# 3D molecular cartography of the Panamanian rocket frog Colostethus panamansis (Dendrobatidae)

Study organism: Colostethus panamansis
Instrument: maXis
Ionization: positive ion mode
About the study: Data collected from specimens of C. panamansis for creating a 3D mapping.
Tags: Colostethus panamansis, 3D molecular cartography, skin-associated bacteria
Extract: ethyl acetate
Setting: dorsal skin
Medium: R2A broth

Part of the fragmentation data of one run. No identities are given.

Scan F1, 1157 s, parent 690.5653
{95.1007, 1030}  {237.2619, 1523}  {239.2754, 890}  {280.3094, 1038}  {547.5677, 5171}  {548.5667, 3569}  {549.5788, 10000}  {550.5822, 4800}  {551.5912, 5186}  {552.5953, 1564}

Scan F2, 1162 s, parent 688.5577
{135.1370, 790}  {149.1563, 877}  {237.2594, 1616}  {280.3142, 1038}  {311.3105, 1034}  {547.5615, 10000}  {548.5683, 4363}  {549.5764, 8008}  {550.5845, 1625}  {551.5951, 1614}

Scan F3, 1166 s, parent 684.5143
{120.9834, 1214}  {137.1548, 1428}  {164.0342, 2006}  {237.2593, 1656}  {521.5368, 2871}  {543.5284, 2404}  {544.5263, 1443}  {547.5611, 10000}  {641.5250, 1379}  {682.3830, 1020}

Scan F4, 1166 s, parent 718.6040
{95.0987, 961}  {239.2786, 595}  {265.3019, 843}  {280.3162, 571}  {308.3454, 659}  {575.6018, 5796}  {576.6078, 2808}  {577.6149, 10000}  {578.6212, 4697}  {579.6210, 582}

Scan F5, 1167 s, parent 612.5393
{132.0858, 2771}  {209.2254, 1556}  {322.2925, 6953}  {323.2503, 1338}  {323.2972, 1120}  {340.3077, 10000}  {341.3082, 1038}  {358.3192, 2064}  {395.2448, 2830}  {609.5318, 908}

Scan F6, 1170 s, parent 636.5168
{211.2392, 1884}  {212.2503, 294}  {254.2870, 1101}  {285.2895, 991}  {321.2814, 268}  {380.3054, 799}  {495.5231, 10000}  {496.5276, 3906}  {497.5378, 366}  {634.5754, 1586}

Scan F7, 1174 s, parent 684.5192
{109.1156, 573}  {120.9852, 615}  {164.0358, 1816}  {237.2602, 1440}  {521.5464, 881}  {543.5221, 1443}  {544.5343, 519}  {547.5631, 10000}  {641.5230, 645}  {681.3933, 643}

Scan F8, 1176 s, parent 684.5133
{135.1406, 491}  {164.0332, 2563}  {197.1138, 565}  {237.2629, 895}  {521.5361, 1747}  {543.5296, 1043}  {547.5622, 10000}  {644.5378, 425}  {681.3915, 478}  {682.3969, 990}

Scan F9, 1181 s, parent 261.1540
{123.0975, 646}  {133.0003, 632}  {141.0939, 588}  {155.0981, 864}  {157.0625, 676}  {174.1303, 784}  {180.0999, 828}  {184.1225, 1191}  {247.0418, 806}  {261.1571, 10000}

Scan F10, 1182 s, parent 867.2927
{103.0799, 743}  {147.1146, 1072}  {283.0284, 630}  {290.0801, 677}  {319.2778, 605}  {357.1850, 882}  {554.0569, 10000}  {555.0556, 1487}  {556.0551, 1754}  {867.3006, 1282}

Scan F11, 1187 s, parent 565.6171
{123.0529, 1119}  {265.1658, 870}  {281.3197, 1124}  {282.3051, 6880}  {283.3072, 1736}  {299.3279, 1263}  {310.3356, 10000}  {311.3384, 1508}  {327.3641, 1368}  {563.3818, 876}

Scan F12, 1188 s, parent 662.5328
{121.1119, 414}  {149.1437, 426}  {211.2220, 856}  {237.2405, 1200}  {254.2694, 437}  {280.2858, 454}  {496.4897, 424}  {521.5021, 10000}  {522.5073, 4150}  {523.5014, 1333}

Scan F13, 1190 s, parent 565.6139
{282.3029, 8398}  {283.3057, 1609}  {299.3348, 1765}  {300.3357, 994}  {309.3466, 916}  {310.3380, 10000}  {311.3412, 2407}  {315.9555, 749}  {327.3672, 1173}  {335.1504, 793}

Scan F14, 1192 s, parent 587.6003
{193.0771, 761}  {217.2051, 878}  {219.1159, 1028}  {228.1154, 937}  {306.2813, 852}  {325.2072, 768}  {427.2817, 1197}  {445.3055, 1530}  {569.4104, 865}  {587.6011, 10000}

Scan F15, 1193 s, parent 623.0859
{331.9812, 1303}  {394.0038, 1719}  {414.0119, 1423}  {416.0060, 1515}  {456.0253, 1276}  {476.0401, 2072}  {478.0320, 3116}  {540.0537, 7531}  {558.0651, 2445}  {623.0865, 10000}

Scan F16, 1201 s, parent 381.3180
{178.1379, 1194}  {206.1353, 2307}  {225.1754, 1288}  {234.1320, 3640}  {263.1641, 2206}  {279.1942, 2686}  {291.1950, 8120}  {336.2576, 9111}  {337.2618, 1631}  {381.3176, 10000}

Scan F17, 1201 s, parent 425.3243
{145.0844, 759}  {183.0785, 767}  {251.0481, 1012}  {281.1622, 818}  {293.1718, 870}  {319.2907, 759}  {333.1997, 878}  {357.1761, 841}  {358.1824, 767}  {425.3256, 10000}

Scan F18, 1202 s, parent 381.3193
{126.1021, 2666}  {206.1369, 1566}  {225.1750, 1699}  {234.1322, 2517}  {236.1539, 1622}  {279.1916, 1707}  {291.1955, 6445}  {336.2585, 10000}  {337.2589, 1826}  {381.3156, 7671}

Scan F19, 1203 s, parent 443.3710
{95.0578, 724}  {109.1062, 803}  {131.0226, 947}  {137.1464, 986}  {159.0329, 712}  {165.0134, 933}  {203.0848, 737}  {396.3012, 797}  {403.2976, 797}  {443.3725, 10000}

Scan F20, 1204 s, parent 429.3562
{137.0839, 349}  {158.9814, 799}  {159.8202, 310}  {175.0524, 312}  {226.9707, 487}  {298.2012, 671}  {301.1644, 557}  {371.1903, 336}  {427.3388, 1924}  {429.3573, 10000}

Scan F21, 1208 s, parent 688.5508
{123.1242, 1038}  {158.9788, 1274}  {219.2254, 1349}  {226.9695, 3828}  {237.2424, 3306}  {547.5217, 10000}  {548.5285, 2964}  {549.5273, 3369}  {685.5031, 2169}  {686.5125, 1672}

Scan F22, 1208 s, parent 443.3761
{119.0961, 488}  {158.0717, 455}  {161.0342, 531}  {173.0598, 748}  {173.1041, 461}  {215.9933, 477}  {319.2311, 471}  {353.2596, 477}  {359.0464, 520}  {443.3720, 10000}

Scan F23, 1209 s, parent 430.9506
{132.0118, 792}  {158.9788, 10000}  {162.0641, 1292}  {181.0440, 762}  {197.0925, 717}  {226.9698, 4048}  {248.1227, 806}  {249.1750, 724}  {371.1969, 919}  {429.3579, 2622}

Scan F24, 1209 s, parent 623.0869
{216.9436, 1788}  {226.9712, 1924}  {351.9860, 1371}  {394.0068, 2181}  {416.0078, 1389}  {456.0282, 1535}  {478.0315, 3263}  {540.0524, 9178}  {558.0697, 2362}  {623.0859, 10000}

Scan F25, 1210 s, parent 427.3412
{108.0964, 667}  {158.9783, 793}  {167.1178, 778}  {179.0777, 645}  {226.9691, 1349}  {253.1707, 667}  {292.9908, 682}  {382.2578, 630}  {425.3295, 830}  {427.3405, 10000}

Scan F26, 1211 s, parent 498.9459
{143.9913, 881}  {158.9791, 8730}  {226.9686, 10000}  {227.9786, 842}  {251.0509, 826}  {255.9881, 764}  {371.1939, 1161}  {451.3038, 858}  {457.3029, 1060}  {497.3681, 1005}

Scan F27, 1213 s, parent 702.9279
{158.9768, 2399}  {226.9718, 10000}  {294.9606, 392}  {362.9595, 1638}  {377.2783, 258}  {430.9564, 648}  {563.5427, 217}

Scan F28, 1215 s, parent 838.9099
{158.9774, 1437}  {216.9384, 355}  {226.9711, 10000}  {227.9764, 575}  {294.9659, 1053}  {362.9553, 4785}  {430.9505, 3101}  {431.9517, 513}  {498.9446, 1133}  {566.9355, 364}

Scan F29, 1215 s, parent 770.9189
{158.9779, 1289}  {226.9709, 10000}  {227.9772, 356}  {294.9651, 865}  {362.9574, 2153}  {363.9646, 230}  {377.2712, 292}  {430.9494, 1759}  {432.9696, 213}  {498.9401, 363}

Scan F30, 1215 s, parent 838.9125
{158.9784, 1157}  {226.9707, 10000}  {227.9739, 349}  {228.9823, 209}  {294.9670, 723}  {362.9580, 4038}  {430.9545, 3433}  {498.9455, 660}  {566.9381, 403}  {837.4048, 210}

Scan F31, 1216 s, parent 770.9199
{158.9755, 1057}  {216.9370, 201}  {226.9708, 10000}  {227.9739, 266}  {294.9618, 762}  {362.9580, 2654}  {430.9507, 1022}

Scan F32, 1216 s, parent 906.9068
{158.9773, 989}  {226.9704, 10000}  {294.9651, 1791}  {362.9583, 5767}  {363.9582, 559}  {364.9604, 401}  {430.9530, 5483}  {498.9466, 1716}  {566.9363, 1652}  {634.9399, 498}

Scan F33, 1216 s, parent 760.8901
{158.9761, 2343}  {216.9432, 4590}  {218.9413, 1768}  {226.9715, 10000}  {284.9352, 779}  {294.9725, 721}  {352.9307, 3540}  {354.9262, 944}  {362.9521, 1815}  {420.9221, 2104}

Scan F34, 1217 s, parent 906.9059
{158.9755, 1209}  {226.9716, 10000}  {227.9724, 646}  {294.9641, 981}  {362.9579, 7144}  {430.9508, 4929}  {431.9508, 427}  {498.9449, 1422}  {566.9466, 879}  {634.9390, 518}

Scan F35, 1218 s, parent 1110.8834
{226.9711, 8813}  {294.9648, 1678}  {362.9596, 10000}  {430.9559, 9087}  {498.9452, 6812}  {566.9399, 6113}  {634.9348, 3733}  {702.9239, 3982}  {770.9086, 1864}  {838.9102, 1306}

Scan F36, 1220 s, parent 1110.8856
{158.9802, 1648}  {226.9726, 8506}  {362.9600, 7114}  {430.9528, 10000}  {498.9476, 4143}  {566.9431, 3481}  {634.9356, 2363}  {702.9202, 3516}  {770.9200, 2495}  {838.9202, 1396}

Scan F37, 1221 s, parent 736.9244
{158.9769, 1865}  {164.0220, 1104}  {226.9712, 10000}  {242.9499, 1482}  {268.9884, 1093}  {362.9589, 3374}  {430.9514, 3076}  {566.9296, 1881}  {634.9222, 933}  {734.5267, 1119}

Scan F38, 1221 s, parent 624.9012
{158.9765, 794}  {216.9434, 731}  {218.9371, 540}  {226.9708, 1181}  {394.0065, 402}  {476.0323, 462}  {478.0388, 533}  {540.0565, 1331}  {622.0850, 10000}  {623.0876, 2040}

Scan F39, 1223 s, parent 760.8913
{158.9793, 1931}  {216.9444, 2559}  {218.9373, 861}  {226.9715, 10000}  {284.9282, 614}  {352.9245, 2175}  {354.9250, 666}  {362.9574, 1018}  {420.9226, 2957}  {430.9525, 673}

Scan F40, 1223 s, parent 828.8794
{158.9767, 1489}  {216.9406, 2393}  {218.9383, 851}  {226.9702, 10000}  {294.9622, 778}  {352.9277, 1985}  {362.9586, 1045}  {420.9204, 2888}  {422.9125, 728}  {430.9554, 696}

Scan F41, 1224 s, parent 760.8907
{158.9765, 2380}  {216.9419, 3135}  {218.9372, 2151}  {226.9718, 10000}  {352.9248, 1704}  {362.9620, 1577}  {363.9818, 557}  {387.0241, 545}  {420.9196, 1110}  {430.9486, 881}

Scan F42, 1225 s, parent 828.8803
{216.9412, 3928}  {218.9346, 1531}  {226.9715, 10000}  {268.9896, 1049}  {352.9256, 3511}  {362.9536, 2551}  {420.9256, 2603}  {422.9199, 1572}  {430.9507, 1820}  {559.0549, 1049}

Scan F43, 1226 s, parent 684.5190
{140.0813, 1512}  {164.0232, 1964}  {216.9435, 4304}  {218.9387, 1188}  {226.9689, 2367}  {237.2418, 1543}  {387.2315, 811}  {521.5059, 3530}  {543.4882, 1113}  {547.5198, 10000}

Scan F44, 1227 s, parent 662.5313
{95.0939, 1084}  {200.9713, 1095}  {219.2289, 1475}  {226.9671, 1548}  {254.2764, 1084}  {280.2935, 1061}  {311.2925, 1089}  {521.4991, 10000}  {522.5071, 3552}  {523.5150, 3442}

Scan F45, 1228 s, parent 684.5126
{120.9770, 677}  {140.0797, 812}  {164.0203, 1255}  {226.9721, 942}  {237.2456, 1176}  {311.2852, 1155}  {521.4993, 1907}  {543.4817, 995}  {544.4841, 803}  {547.5218, 10000}

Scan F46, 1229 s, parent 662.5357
{95.0932, 665}  {96.0996, 514}  {109.1089, 479}  {137.1443, 485}  {237.2393, 529}  {311.2794, 895}  {521.5056, 10000}  {522.5038, 4111}  {523.5234, 1865}  {524.5247, 936}

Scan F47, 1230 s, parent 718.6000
{96.0989, 673}  {123.1208, 729}  {149.1432, 978}  {239.2567, 673}  {308.3222, 715}  {575.5504, 4829}  {576.5570, 1665}  {577.5672, 10000}  {578.5756, 4683}  {579.5791, 775}

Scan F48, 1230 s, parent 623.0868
{351.9875, 1263}  {394.0001, 1660}  {414.0146, 1667}  {416.0128, 1296}  {456.0278, 1914}  {476.0379, 1816}  {478.0313, 3347}  {540.0529, 10000}  {558.0658, 2492}  {623.0872, 9762}

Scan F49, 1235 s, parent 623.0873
{331.9832, 1461}  {394.0048, 2369}  {416.0096, 1462}  {456.0290, 1861}  {476.0362, 2048}  {478.0313, 3893}  {540.0522, 8774}  {541.0551, 1343}  {558.0648, 3016}  {623.0868, 10000}

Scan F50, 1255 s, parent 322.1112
{109.0588, 784}  {135.0436, 2040}  {152.0693, 10000}  {153.0674, 1582}  {221.8429, 820}  {228.9493, 834}  {229.0101, 740}  {254.9831, 951}  {267.9243, 922}  {307.0124, 784}
